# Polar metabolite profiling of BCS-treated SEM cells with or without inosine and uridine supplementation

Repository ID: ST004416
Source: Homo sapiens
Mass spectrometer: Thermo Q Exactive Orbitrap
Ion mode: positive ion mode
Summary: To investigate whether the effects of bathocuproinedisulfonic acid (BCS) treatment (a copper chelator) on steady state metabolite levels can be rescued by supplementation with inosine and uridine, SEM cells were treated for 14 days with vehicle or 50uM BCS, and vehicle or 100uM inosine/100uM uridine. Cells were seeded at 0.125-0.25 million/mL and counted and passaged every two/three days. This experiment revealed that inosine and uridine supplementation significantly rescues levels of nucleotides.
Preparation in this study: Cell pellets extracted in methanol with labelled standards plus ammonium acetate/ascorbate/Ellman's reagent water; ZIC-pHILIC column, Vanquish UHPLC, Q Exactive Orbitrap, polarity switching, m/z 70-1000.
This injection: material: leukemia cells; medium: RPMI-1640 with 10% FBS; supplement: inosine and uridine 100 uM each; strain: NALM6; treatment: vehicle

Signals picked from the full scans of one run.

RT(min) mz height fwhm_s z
4.87 126.055 7.3e4 10 -
4.89 528.074 8.9e5 44 -
4.89 415.097 7.4e5 18 1
4.89 438.060 3.0e5 15 -
4.89 262.092 2.3e5 39 -
4.89 227.102 1.2e5 13 -
4.89 140.034 8.2e4 14 -
4.91 301.048 6.2e5 20 -
4.91 162.076 4.9e5 20 -
4.91 146.980 3.3e5 86 -
4.91 287.087 3.3e5 24 -
4.91 158.045 2.6e5 21 -
4.91 91.107 1.9e5 39 -
4.91 275.076 1.5e5 7 -
4.91 227.139 1.4e5 10 -
4.91 786.005 1.4e5 39 -
4.91 242.066 1.3e5 10 -
4.91 370.279 1.2e5 10 -
4.91 203.055 1.2e5 60 -
4.91 526.022 1.1e5 12 -
4.91 651.397 9.6e4 5 -
4.91 138.091 8.2e4 10 -
4.91 128.045 6.8e4 10 -
4.93 219.097 4.0e5 61 -
4.93 672.909 3.1e5 13 2
4.93 228.098 2.7e5 12 -
4.93 716.434 2.6e5 16 2
4.93 247.088 1.5e5 38 -
4.93 196.060 1.4e5 55 -
4.93 693.407 1.4e5 12 -
4.93 194.084 1.4e5 23 -
4.93 540.330 1.3e5 14 -
4.93 183.076 1.3e5 18 -
4.93 824.483 1.3e5 17 -
4.93 407.000 1.1e5 17 -
4.93 166.072 1.1e5 13 -
4.93 150.112 1.0e5 31 -
4.93 380.984 8.9e4 9 -
4.93 220.081 8.1e4 10 -
4.95 283.038 7.3e5 29 1
4.95 650.394 4.4e5 15 2
4.95 112.050 4.3e5 15 -
4.95 628.381 3.8e5 14 2
4.95 736.431 3.2e5 12 -
4.95 584.356 2.9e5 9 2
4.95 289.072 2.4e5 17 -
4.95 738.446 2.4e5 16 2
4.95 108.044 2.4e5 20 -
4.95 71.939 2.3e5 15 -
4.95 394.352 2.1e5 7 -
4.95 459.069 2.1e5 24 -
4.95 560.046 2.0e5 14 -
4.95 652.410 1.6e5 16 -
4.95 119.085 1.5e5 26 -
4.95 296.097 1.5e5 25 -
4.95 188.055 1.3e5 35 -
4.95 328.109 1.2e5 48 -
4.95 421.258 1.2e5 9 -
4.95 782.973 1.2e5 15 -
4.95 72.050 1.2e5 49 -
4.95 830.905 1.1e5 18 -
4.95 782.567 1.1e5 33 -
4.95 443.273 1.1e5 12 -
4.95 195.076 1.0e5 14 -
4.97 648.379 4.7e5 16 1
4.97 606.369 3.6e5 15 2
4.97 131.081 3.5e5 35 -
4.97 206.066 2.2e5 47 -
4.97 81.045 1.9e5 54 -
4.97 760.459 1.5e5 35 2
4.97 384.295 1.5e5 141 -
4.97 90.547 1.2e5 38 -
4.97 679.008 1.1e5 12 -
4.97 424.363 1.1e5 17 -
4.97 492.985 1.0e5 20 -
4.97 188.092 1.0e5 26 -
4.97 748.615 1.0e5 60 -
4.97 175.148 9.9e4 63 -
4.99 604.353 4.1e5 16 1
4.99 692.404 3.9e5 14 -
4.99 672.408 3.6e5 18 -
4.99 562.342 2.9e5 15 2
4.99 190.071 1.7e5 44 -
4.99 368.264 1.3e5 59 -
4.99 548.504 1.1e5 69 -
4.99 403.118 1.1e5 47 -
4.99 120.044 1.0e5 20 -
4.99 128.107 9.7e4 13 -
5.01 694.420 3.8e5 21 1
5.01 71.939 2.5e5 7 -
5.01 164.092 2.3e5 18 -
5.01 118.091 2.0e5 14 -
5.01 814.629 1.4e5 59 -
5.01 506.257 1.4e5 38 -
5.01 400.305 1.3e5 84 -
5.01 297.134 1.3e5 65 -
5.01 322.294 1.2e5 61 -
5.01 273.071 1.1e5 20 -
5.01 396.199 1.1e5 12 -
5.01 772.582 9.7e4 41 -
